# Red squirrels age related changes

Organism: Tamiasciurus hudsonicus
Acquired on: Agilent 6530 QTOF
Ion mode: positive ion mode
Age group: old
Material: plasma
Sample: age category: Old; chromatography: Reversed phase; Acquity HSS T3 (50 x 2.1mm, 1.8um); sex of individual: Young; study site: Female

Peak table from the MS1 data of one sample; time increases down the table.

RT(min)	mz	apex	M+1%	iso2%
20.83	241.215	5.0e3	-	-
20.83	287.237	3.5e3	21	-
20.83	273.187	2.6e3	-	-
20.84	333.211	3.3e3	-	-
20.86	267.174	1.3e4	-	-
20.86	373.235	4.0e3	-	-
20.87	446.347	4.2e3	-	-
20.87	168.983	2.5e3	-	-
20.87	140.993	4.1e3	-	-
20.88	313.145	1.2e4	22	-
20.88	293.210	9.4e3	20	-
20.88	339.251	9.0e3	26	-
20.88	167.014	6.6e3	-	-
20.88	91.055	3.5e3	-	-
20.88	253.214	2.5e3	-	-
20.90	389.231	3.0e3	29	-
20.91	405.226	3.1e3	-	-
20.94	463.271	5.0e3	35	22
20.94	291.214	3.2e3	-	-
20.95	269.215	3.2e3	-	-
20.96	580.295	6.4e3	-	-
20.96	324.218	3.1e3	-	-
20.97	447.312	5.7e3	37	-
20.98	330.337	3.3e3	30	-
20.98	469.297	3.0e3	40	-
21.02	315.196	1.4e4	23	-
21.02	337.179	6.8e3	-	-
21.03	337.230	5.8e3	-	-
21.03	265.182	3.3e3	-	-
21.03	405.231	3.0e3	-	-
21.05	323.208	3.3e3	-	-
21.07	237.152	6.7e3	18	-
21.07	235.165	3.1e3	-	-
21.10	239.167	4.0e3	-	-
21.11	333.186	4.1e3	-	-
21.11	371.225	2.5e3	-	-
21.12	378.242	5.7e3	27	-
21.12	347.251	5.0e3	25	-
21.12	381.264	3.4e3	35	-
21.12	311.202	3.1e3	-	-
